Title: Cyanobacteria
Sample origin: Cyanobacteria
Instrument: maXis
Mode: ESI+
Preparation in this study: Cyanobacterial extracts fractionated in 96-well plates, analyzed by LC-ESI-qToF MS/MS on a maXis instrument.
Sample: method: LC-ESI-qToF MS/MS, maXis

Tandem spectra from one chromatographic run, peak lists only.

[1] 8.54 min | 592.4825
peak_mz, int
592.4833, 100
576.4875, 34
567.3573, 15
149.1321, 14
589.3847, 14
151.1490, 12
306.2556, 11
253.2052, 11
271.2446, 11
543.3119, 11
141.0915, 10
128.9574, 10
344.2663, 10
538.4378, 10
577.2800, 10
262.9213, 10
295.2256, 10
487.7745, 10
135.1215, 10
176.1539, 10
459.3308, 10
303.0845, 9
331.2932, 9
576.6202, 9
189.1519, 9
549.4155, 9
578.5623, 9
190.1387, 9
303.2127, 9
328.2860, 9
340.1142, 9
413.3658, 9
457.3665, 9
590.4043, 9
157.1031, 9
590.4799, 9

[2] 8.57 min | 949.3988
peak_mz, int
949.3939, 100
896.2443, 13
891.5790, 11
345.1950, 11
898.4356, 11
513.3685, 10
579.7074, 10
300.1225, 10
378.9019, 10
947.4349, 10
453.1711, 10
611.8648, 10
259.1143, 10
509.3898, 10
705.9257, 10
946.3643, 10
713.8163, 9
785.2480, 9
142.0792, 9
407.6509, 9
768.8206, 9
945.4020, 9
288.9230, 9
336.9761, 9
627.4910, 9
871.1352, 9
918.1003, 9
927.4292, 9
395.1859, 9
684.2393, 9
641.4407, 9
806.8672, 9
817.6163, 9
939.7986, 9
946.8828, 9
589.4616, 8

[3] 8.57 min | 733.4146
peak_mz, int
733.4104, 100
729.4817, 13
524.4352, 9
158.9652, 8
430.9235, 8
121.1025, 8
368.2540, 8
494.5633, 8
164.9195, 8
427.1966, 8
534.3265, 8
487.3891, 8
731.4290, 8
273.1823, 7
717.4155, 7
311.2961, 7
475.1584, 7
505.2118, 7
561.5085, 7
337.2684, 7
717.4847, 7
730.2936, 7
731.8704, 7
731.4885, 5
731.5401, 5

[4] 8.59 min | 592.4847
peak_mz, int
592.4865, 100
590.3897, 10
589.9095, 10
414.3737, 9
576.4920, 9
399.3075, 8
413.3820, 8
575.4789, 8
202.1765, 8
187.1489, 8
530.2993, 8
577.4888, 8
497.3689, 8
226.9606, 7
461.2184, 7
446.0348, 7
346.2832, 6
589.5002, 6
431.3904, 6
565.1222, 6
384.3100, 6
411.1141, 6
414.4056, 6
173.1266, 6
287.1732, 6
301.2614, 6
562.3530, 6
145.1104, 5
475.3232, 5
546.2900, 5
326.2535, 5
578.5579, 5
149.1371, 5
203.1741, 5
561.8811, 5
590.4431, 5

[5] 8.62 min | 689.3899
peak_mz, int
689.3860, 100
625.4618, 57
687.4390, 21
569.4437, 12
504.3752, 11
626.4680, 10
521.3805, 8
479.3732, 7
461.3635, 6
647.4695, 6
531.9503, 5
244.9008, 5
527.4034, 5
609.4406, 5
195.0079, 5
533.3834, 5
687.5122, 5
211.1488, 5
507.4956, 5
644.4653, 5
178.0344, 5
229.1319, 5
408.3381, 5
480.3801, 4
622.8575, 4
165.0140, 4
302.8871, 4
93.0698, 4
158.9944, 4
452.3323, 4
467.2002, 4
627.4707, 4
687.5786, 4
487.3614, 4
503.3738, 4
650.4869, 4

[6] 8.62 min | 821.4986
peak_mz, int
821.4882, 100
733.4085, 30
734.4321, 28
495.2919, 21
735.3992, 17
158.9651, 15
567.3138, 14
733.2112, 13
166.9638, 13
729.7339, 12
135.0765, 11
235.1299, 11
579.7262, 11
354.9811, 11
185.0331, 11
467.2131, 11
704.9050, 11
706.5334, 11
734.6293, 11
234.9592, 10
387.1399, 10
504.3529, 10
662.2964, 10
301.0915, 10
351.1441, 10
363.1688, 10
376.2602, 10
685.5097, 10
761.4484, 10
226.9949, 10
803.4983, 10
425.2240, 10
497.2373, 10
573.4560, 10
669.4146, 10
650.8016, 9

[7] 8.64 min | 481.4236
peak_mz, int
481.4222, 100
479.4047, 11
479.2232, 1
283.1769, 1
445.3933, 1
478.2565, 1
365.1591, 1
478.4156, 1
341.6613, 1
479.3437, 1
288.9263, 1
410.1863, 1
476.2701, 1
464.3979, 1
448.3368, 1
462.4201, 1
478.8660, 1
165.1649, 1
403.4157, 1
215.0712, 1
315.2308, 1

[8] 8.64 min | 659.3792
peak_mz, int
659.3738, 100
539.4298, 55
330.2951, 17
540.4301, 16
186.1231, 13
497.3862, 11
481.3882, 10
656.5695, 10
506.4113, 7
657.4836, 7
90.9792, 7
151.1319, 7
244.1649, 7
273.1892, 7
168.0241, 7
353.1835, 6
215.1444, 6
410.3516, 6
165.0524, 6
384.2787, 6
657.5798, 6
343.3041, 6
115.0708, 6
157.1011, 6
505.3458, 5
357.8405, 5
567.3669, 5
133.0991, 5
382.3264, 5
372.2520, 5
401.2306, 5
473.8098, 5
481.3452, 5
485.3819, 5
507.3208, 5
541.4261, 5

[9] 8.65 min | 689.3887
peak_mz, int
689.3871, 100
625.4647, 24
687.4395, 10
521.3856, 8
647.4359, 7
626.4679, 7
687.5146, 5
442.3307, 4
509.4255, 4
569.4344, 4
658.6802, 4
462.3602, 4
485.3775, 4
572.2938, 4
673.3496, 4
539.3791, 4
179.0663, 4
289.2410, 4
518.3271, 4
125.0992, 3
330.3158, 3
410.3274, 3
104.9918, 3
215.1909, 3
685.4659, 3
387.3436, 3
351.2449, 3
570.4193, 3
623.4340, 3
653.4702, 3
356.2009, 3
482.4176, 3
672.4977, 3
685.3834, 3
312.0057, 3
478.4045, 3

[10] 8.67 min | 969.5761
peak_mz, int
969.5712, 100
881.4857, 34
882.4872, 23
547.2410, 19
535.1597, 18
729.3643, 16
347.0971, 14
533.2173, 13
869.4877, 13
605.2269, 12
459.4336, 12
513.3436, 11
320.1004, 11
755.3881, 11
797.4143, 11
839.4669, 10
657.3592, 10
800.4296, 10
421.1056, 10
683.3528, 10
716.3541, 10
872.4708, 10
507.4323, 10
742.3714, 9
708.7418, 9
791.4903, 9
494.1208, 9
545.2282, 9
651.3964, 9
785.4269, 8
883.4928, 8
337.2794, 8
258.0774, 8
554.3019, 8
914.2931, 8
359.2163, 8

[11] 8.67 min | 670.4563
peak_mz, int
670.4512, 100
587.4454, 10
588.4449, 8
445.1400, 7
273.0921, 7
441.2600, 7
129.1271, 6
668.4812, 6
118.0836, 6
311.2643, 6
228.2352, 6
281.1110, 6
165.1292, 6
211.0593, 5
233.1778, 5
381.2611, 5
667.4162, 5
413.3327, 5
508.4021, 5
599.5507, 5
666.0568, 5
549.0801, 5
622.1926, 5
435.2892, 5
543.4089, 5
211.0853, 5
663.4306, 5
305.1882, 5
615.4395, 5
274.1042, 5
559.4260, 5
624.3541, 5
267.2573, 4
377.2920, 4
407.2452, 4
410.2148, 4

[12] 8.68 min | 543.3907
peak_mz, int
543.3943, 100
421.3354, 11
409.2997, 11
389.3114, 10
425.3293, 10
391.2896, 10
407.3129, 10
142.0697, 9
451.3469, 9
340.8637, 9
422.3358, 9
423.3211, 9
497.3780, 9
540.4918, 8
476.2756, 8
540.8494, 8
139.0799, 7
123.1149, 7
525.3747, 7
189.1247, 7
317.6846, 7
335.2625, 7
473.4246, 7
321.2242, 6
410.1503, 6
538.4077, 6
205.1905, 6
489.4027, 6
149.1323, 6
185.1280, 6
341.1835, 6
345.2394, 6
142.9393, 6
464.3956, 6
528.3640, 6
191.1749, 6

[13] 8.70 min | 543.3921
peak_mz, int
543.3907, 100
423.3082, 31
409.2969, 25
437.3345, 14
389.3049, 13
391.2887, 13
407.3191, 13
403.3226, 12
405.3098, 11
429.3221, 11
456.8224, 11
479.3945, 11
276.8030, 10
392.2992, 10
506.2594, 10
527.4351, 9
163.1658, 9
540.3490, 9
422.2992, 9
411.2188, 9
437.4305, 9
379.1190, 8
408.3264, 8
427.3076, 8
231.2611, 8
177.1249, 8
135.1183, 8
416.4910, 8
339.2489, 7
377.3037, 7
406.3020, 7
408.2662, 7
409.1635, 7
524.4811, 7
225.1637, 7
242.2762, 7

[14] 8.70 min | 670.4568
peak_mz, int
670.4526, 100
649.4386, 6
581.3438, 5
668.4820, 5
668.5685, 5
659.4608, 4
659.9534, 4
505.3855, 4
667.9537, 4
302.2018, 4
587.4540, 4
217.1253, 4
302.0947, 4
485.3867, 4
181.0588, 3
607.3981, 3
383.7002, 3
186.1259, 3
142.9393, 3
183.0245, 3
233.2144, 3
345.2691, 3
625.3493, 3
667.0757, 3
148.0817, 3
373.1823, 3
566.2918, 3
475.3669, 3
667.6091, 3
311.2542, 3
444.2504, 3
493.3913, 3
654.4734, 3
211.0681, 3
357.0131, 3
507.3595, 3

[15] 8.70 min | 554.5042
peak_mz, int
554.5032, 100
552.4865, 19
552.3638, 7
175.1017, 7
249.1962, 6
399.1526, 6
436.2283, 5
497.8887, 5
137.1386, 5
514.2845, 5
441.3313, 5
399.3156, 5
220.9368, 5
238.0721, 5
423.3018, 5
301.1580, 4
421.3753, 4
436.8479, 4
479.3326, 4
512.3619, 4
241.1932, 4
389.2029, 4
506.3758, 4
551.9429, 4
400.1274, 4
243.1413, 4
508.4830, 4
534.4648, 4
552.4055, 4
540.4615, 4
487.3671, 3
551.2810, 3
508.3468, 3

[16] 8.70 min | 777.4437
peak_mz, int
777.4360, 100
661.4472, 9
164.9196, 9
330.2293, 9
550.8493, 8
623.3502, 8
121.1003, 8
454.8337, 8
236.0894, 8
323.2357, 8
606.2754, 8
598.4548, 7
569.3840, 7
335.1629, 7
774.5488, 7
137.1293, 7
411.2960, 7
500.4055, 7
676.4991, 7
118.1161, 7
312.2100, 7
469.3973, 7
542.4546, 7
643.2994, 7
655.2324, 7
343.1827, 7
774.4197, 7
261.1207, 6
282.2702, 6
304.9102, 6
449.3239, 6
481.4179, 6
616.1854, 6
322.1345, 6
390.2677, 6
697.4852, 6

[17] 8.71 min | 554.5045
peak_mz, int
554.5040, 100
552.4922, 20
552.3960, 7
483.4769, 5
390.0948, 5
445.7745, 4
241.9202, 4
169.0992, 4
507.3202, 4
124.9859, 4
398.0996, 4
551.7467, 4
45.9568, 4
415.3302, 4
512.3550, 4
535.3671, 4
158.9703, 4
314.1684, 4
480.4315, 4
498.4401, 4
506.8239, 4
540.4170, 4
550.2330, 4
226.9502, 3
466.3445, 3
513.2606, 3
394.3242, 3
435.3227, 3
484.4390, 3
487.3489, 3
552.5862, 3
481.4237, 3
507.3535, 3

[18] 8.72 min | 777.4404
peak_mz, int
777.4388, 100
481.4209, 19
774.5989, 15
273.1890, 11
341.7353, 10
350.1644, 10
557.3193, 10
288.9165, 9
592.3843, 9
775.6115, 9
279.1750, 9
339.0767, 9
482.4359, 9
773.8956, 9
142.9489, 8
455.2074, 8
669.0551, 8
215.1765, 8
615.2719, 8
274.2130, 8
381.2069, 8
508.8512, 8
220.9339, 8
454.3416, 8
557.4274, 8
620.8087, 8
657.5032, 8
495.1126, 7
507.8685, 7
512.3727, 7
127.0346, 7
478.3615, 7
644.7087, 7
698.4266, 7
743.5853, 7
775.5298, 7

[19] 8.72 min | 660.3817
peak_mz, int
539.4257, 100
660.3785, 87
540.4318, 35
244.1641, 34
186.1211, 30
541.4292, 17
657.4529, 16
576.4951, 14
466.3724, 14
594.5140, 14
273.1902, 13
658.4171, 12
657.5677, 12
481.3948, 12
525.2473, 11
368.3039, 11
602.8939, 11
425.2451, 10
523.3514, 10
142.9382, 10
620.0452, 10
175.1338, 10
251.1764, 10
350.2798, 10
293.2016, 10
516.3132, 10
592.3147, 10
177.1143, 9
331.2226, 9
370.3235, 9
425.3518, 9
334.2672, 9
487.2430, 9
197.1094, 9
410.8078, 9
583.3892, 9

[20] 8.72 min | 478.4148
peak_mz, int
478.4108, 100
435.3847, 79
476.2743, 60
476.7435, 60
236.1873, 57
225.1846, 56
194.0761, 55
409.2682, 55
445.3600, 55
249.1973, 52
283.9212, 52
475.1196, 52
312.1854, 51
475.3079, 51
429.2768, 49
474.2620, 48
196.0351, 47
327.2163, 47
452.3159, 47
463.4983, 47
475.8401, 47
299.1960, 46
260.2338, 45
295.1953, 45
346.3758, 45
445.2746, 45
178.0904, 43
109.0999, 42
401.6737, 42
454.3670, 42

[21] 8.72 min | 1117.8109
peak_mz, int
659.3773, 100
660.3804, 58
661.3848, 19
481.4205, 18
482.4148, 11
661.2143, 11
662.3755, 11
659.1306, 8
461.2957, 8
830.7701, 7
288.9435, 7
560.2033, 7
566.9078, 7
1022.7142, 7
373.9094, 6
512.3682, 6
527.2150, 6
660.2552, 6
217.1195, 6
509.2733, 6
566.2777, 6
666.1907, 6
661.8006, 6
663.4657, 6
1112.7545, 6
406.8720, 6
589.8148, 6
191.1117, 5
286.3208, 5
600.1408, 5
728.6062, 5
303.1439, 5
840.2914, 5
474.3521, 5
533.3566, 5
659.5258, 5

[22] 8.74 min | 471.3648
peak_mz, int
471.3665, 100
469.3590, 11
399.2999, 9
244.1076, 8
389.1284, 8
356.9192, 8
293.1846, 7
297.1443, 7
373.3132, 7
173.0954, 7
469.2207, 7
469.7900, 7
338.8533, 6
427.2998, 6

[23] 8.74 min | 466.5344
peak_mz, int
466.5340, 100
445.3651, 38
446.3639, 26
427.3537, 25
428.3582, 24
401.3618, 17
242.2895, 15
247.2083, 14
409.3416, 14
463.9843, 13
201.1227, 11
257.1544, 11
110.1085, 11
148.1181, 11
381.3534, 10
150.0989, 10
362.3164, 10
109.1040, 9
192.1173, 9
262.9314, 9
270.1546, 9
191.1079, 9
293.2221, 9
359.3222, 9
369.2710, 9
212.1220, 8
332.0621, 8
343.3378, 8
163.1469, 8
317.2806, 8
351.6744, 8
384.3767, 8
411.3446, 8
107.0844, 8
289.2820, 8
303.3068, 8

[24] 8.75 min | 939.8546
peak_mz, int
481.4221, 100
479.4075, 46
480.4121, 37
482.4239, 33
226.9532, 12
481.5141, 9
383.9632, 8
482.5128, 7
487.2567, 7
666.0675, 7
243.1197, 7
771.4061, 7
421.3387, 7
498.8882, 7
729.4070, 6
330.2910, 6
937.5166, 6
155.0723, 6
483.4814, 6
679.4430, 6
757.2594, 6
771.0303, 6
152.0805, 6
614.2407, 6
837.8528, 6
219.1036, 6
313.1709, 6
575.1262, 6
362.9266, 6
435.3939, 6
478.3834, 6
923.5489, 6
290.0950, 6
322.2168, 6
562.3630, 6
122.1034, 5

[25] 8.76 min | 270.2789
peak_mz, int
270.2786, 100
249.1935, 17
258.2034, 15
143.0916, 10
236.0863, 8
125.1528, 7
251.1984, 7
259.1785, 6
267.2021, 6
252.0350, 5
253.9915, 5
241.8427, 5

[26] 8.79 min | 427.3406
peak_mz, int
427.3380, 100
425.2862, 7
158.9677, 7
238.0751, 6
424.3670, 6
294.2281, 6
139.0728, 6
364.2167, 6
368.1853, 6
111.0795, 6
211.1461, 6
231.0855, 6
411.2918, 6
213.1696, 5
288.9129, 5
332.2070, 5
336.2130, 5
358.2513, 5
371.1434, 5
226.9526, 5

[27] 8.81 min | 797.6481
peak_mz, int
797.6476, 100
380.2283, 10
499.1453, 9
719.5215, 9
660.3845, 9
687.2836, 9
164.9196, 9
253.1391, 9
495.5689, 9
517.1774, 9
794.5375, 9
557.4509, 8
794.4049, 8
111.0795, 8
617.1889, 8
675.4540, 8
795.4788, 8
107.0824, 8
296.0953, 8
402.2563, 8
720.5469, 8
267.1501, 8
659.3635, 7
795.5391, 7
423.4043, 7
585.5103, 7
700.7481, 7
400.2032, 7
414.2317, 7
599.5851, 7
313.2730, 7
437.1966, 7
674.8334, 7
683.4070, 7
794.2761, 7
249.2277, 6

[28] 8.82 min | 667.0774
peak_mz, int
667.0748, 100
273.0950, 60
491.4158, 54
665.0795, 37
382.3152, 30
664.4951, 29
142.9394, 28
663.5554, 26
467.3772, 24
665.5717, 22
355.0828, 20
493.4336, 20
456.2140, 20
274.0996, 20
390.2481, 20
133.0671, 19
425.3837, 19
471.8369, 19
598.4209, 19
631.3613, 19
663.3427, 19
215.1736, 19
332.2325, 19
173.1215, 18
393.2262, 18
507.4156, 18
283.9548, 18
415.2045, 18
121.1004, 17
143.0869, 17
492.4087, 17
647.3900, 17
138.0538, 17
432.2841, 17
594.5322, 17
645.8261, 17

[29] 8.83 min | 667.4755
peak_mz, int
667.4717, 100
664.5495, 12
273.0919, 11
665.0756, 10
664.2126, 8
665.5587, 8
288.9264, 6
389.2714, 6
663.5594, 6
659.4623, 6
142.9378, 6
594.4929, 6
665.4239, 5
274.1008, 5
641.7100, 5
225.2621, 4
587.4403, 4
665.6246, 4
332.2976, 4
410.1945, 4
596.8829, 4
286.9001, 4
447.2925, 4
220.9545, 4
502.7677, 4
143.0749, 4
409.2398, 4
415.2772, 4
147.1217, 4
232.9135, 4
291.2179, 4
226.9512, 4
392.9181, 4

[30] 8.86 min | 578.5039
peak_mz, int
578.5034, 100
499.3940, 6
575.4533, 5
576.4813, 5
519.7375, 4
546.3970, 4
395.3817, 4
575.8563, 4
559.4777, 4
133.1038, 4
445.7574, 4
467.8633, 4
540.2593, 4
327.3421, 4
556.8257, 4
325.2174, 3
473.3466, 3
491.2845, 3
149.1322, 3
280.2007, 3
405.3534, 3
442.9507, 3
205.2006, 3
306.8971, 3
330.2075, 3
441.2474, 3
465.3825, 3
500.8194, 3
513.2873, 3
147.0783, 3
189.1411, 3
226.9471, 3
397.3531, 3
186.0906, 3
367.1282, 3
453.2431, 3

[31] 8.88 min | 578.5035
peak_mz, int
578.5038, 100
306.2463, 8
575.4009, 7
309.2386, 7
576.4429, 7
222.1575, 6
193.1296, 6
308.2523, 5
271.2516, 5
95.0853, 5
457.0013, 5
566.4484, 5
123.1194, 5
575.3268, 5
576.3748, 5
194.1392, 5
145.0986, 5
557.4340, 5
393.1711, 5
483.3414, 5
501.1629, 5
572.4802, 5
226.9643, 4
243.1585, 4
270.1187, 4
498.4487, 4
137.1340, 4
469.7253, 4
510.8467, 4
136.1197, 4
175.9535, 4
418.7363, 4
543.3638, 4
330.2910, 4
442.8799, 4
540.8429, 4

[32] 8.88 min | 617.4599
peak_mz, int
617.4595, 100
615.4487, 26
615.4139, 14
535.4519, 12
198.0859, 9
615.3343, 9
363.1959, 8
548.4325, 8
156.0951, 7
383.2460, 7
226.9473, 7
386.3342, 7
228.2474, 7
584.8777, 7
614.5287, 7
310.3070, 7
342.0004, 7
139.0284, 6
328.2865, 6
331.2864, 6
526.4249, 6
292.9666, 6
459.4254, 6
421.4123, 6
469.4277, 6
615.5045, 6
344.2751, 6
483.4289, 6
595.4985, 6
233.1476, 6
559.1628, 6
427.3575, 6
481.4211, 6
546.9188, 6
548.5118, 6
583.4133, 6

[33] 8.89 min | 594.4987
peak_mz, int
594.4996, 100
330.2893, 26
592.4811, 17
537.4980, 11
578.5087, 10
328.3045, 9
591.3922, 9
239.1914, 8
235.1516, 8
308.2768, 7
473.1868, 7
592.3893, 7
331.2809, 7
223.0959, 7
422.6594, 7
239.0344, 7
363.1888, 7
409.7799, 7
569.3321, 7
372.3179, 7
565.2789, 7
590.9079, 7
533.2602, 6
555.4416, 6
346.2860, 6
375.2847, 6
511.4137, 6
591.3386, 6
425.3396, 6
536.4874, 6
553.3469, 6
536.5791, 6
582.2938, 6
371.2318, 6
411.8695, 6
268.1987, 6

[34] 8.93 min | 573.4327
peak_mz, int
573.4335, 100
571.3906, 13
571.5057, 11
445.2323, 6
570.3245, 6
530.3359, 6
470.4282, 5
187.1591, 5
308.2835, 5
266.8929, 5
304.2431, 5
329.2786, 5
353.6850, 5
382.3383, 5
368.8845, 5
511.3232, 5
554.4830, 5
171.1160, 4
430.3141, 4
555.4363, 4
307.2674, 4
327.2304, 4
527.2147, 4
292.1250, 4
570.6049, 4
246.2233, 4
557.4035, 4
570.3958, 4
570.5059, 4
330.2875, 4

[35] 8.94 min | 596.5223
peak_mz, int
594.4982, 100
596.5210, 53
330.2906, 42
537.4865, 20
331.2903, 20
593.4863, 11
371.2775, 10
224.9456, 9
536.4841, 9
578.5045, 8
184.0382, 8
553.2844, 8
120.0273, 8
316.0265, 8
350.2535, 7
538.5015, 7
330.3414, 7
331.3256, 7
583.4560, 7
457.3370, 6
519.1886, 6
185.9141, 6
362.0623, 6
594.4235, 6
115.0303, 6
169.0473, 6
175.9533, 6
330.2436, 6
577.4621, 6
589.4084, 6
289.1328, 6
333.3033, 6
431.1879, 6
146.1167, 5
285.1229, 5
374.2710, 5

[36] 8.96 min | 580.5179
peak_mz, int
580.5182, 100
578.5017, 60
470.3559, 11
524.4807, 10
422.0613, 9
457.8052, 9
538.5026, 9
263.1570, 8
175.1463, 8
493.4174, 7
578.8953, 7
131.0474, 7
443.8683, 7
577.5176, 7
331.2933, 7
406.1814, 7
333.2051, 6
380.9773, 6
381.4164, 6
493.0815, 6
493.7313, 6
494.9704, 6
291.1295, 6
308.2764, 6
226.9429, 5
469.3450, 4

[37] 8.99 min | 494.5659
peak_mz, int
494.5637, 100
489.2843, 11
477.3828, 7
105.0694, 6
160.0412, 6
348.8250, 6
492.4057, 6
492.3046, 6
393.3448, 6
220.9311, 6
151.0759, 5
491.9558, 5
321.2062, 5
362.9142, 5
457.1758, 5
60.0813, 5
226.9533, 5
291.0892, 5
292.9121, 5
333.1729, 5
312.2242, 4
459.2933, 4
270.3200, 4
492.5522, 4

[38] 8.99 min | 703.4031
peak_mz, int
703.4023, 100
699.9734, 57
700.4774, 41
699.4731, 19
571.3875, 17
700.9720, 15
409.0869, 14
566.8939, 12
529.8096, 11
179.1865, 11
152.9063, 10
175.1334, 10
226.9495, 10
362.9282, 10
430.9190, 9
700.3849, 9
166.9579, 9
158.9630, 9
285.2711, 9
583.4828, 9
362.0930, 8
567.3678, 8
361.2868, 8
670.9653, 8
700.3481, 8
429.3141, 8
587.4538, 8
604.4737, 8
608.7875, 8
670.4581, 8
682.1176, 8
551.7703, 8
701.3789, 8
701.4894, 8
229.1384, 7
379.2550, 7

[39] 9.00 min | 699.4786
peak_mz, int
697.5204, 100
699.4727, 98
226.9531, 20
313.2626, 18
697.4423, 18
447.3183, 15
696.9864, 15
188.1460, 15
436.3658, 14
457.3546, 14
386.3304, 13
655.3907, 13
225.0802, 13
696.4138, 13
399.2217, 12
281.1880, 12
555.1838, 12
617.1298, 12
651.2954, 12
517.4312, 12
680.7355, 12
191.1118, 12
519.1608, 12
297.2095, 11
425.9063, 11
507.4785, 11
619.2775, 11
405.1237, 11
630.4268, 11
470.3597, 11
471.3012, 11
481.4487, 11
670.4513, 11
221.9321, 10
233.1689, 10
430.9090, 10

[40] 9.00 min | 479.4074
peak_mz, int
479.4076, 100
439.1300, 4
477.3911, 3
441.1256, 2
460.8561, 1
440.1350, 1
477.2875, 1
381.2968, 1
442.1317, 1
336.0858, 1
475.6519, 1
207.1170, 1
395.4162, 1
382.2223, 1
445.3382, 1
330.8993, 1
395.3608, 1
464.3621, 1
449.4066, 1
165.1372, 1
431.7965, 1
395.1867, 1
344.6559, 1
180.0642, 1
465.3662, 1
459.3406, 1
477.0122, 1
464.3063, 1
226.9595, 1
408.1180, 1
472.7285, 1
476.3193, 1
401.8617, 1
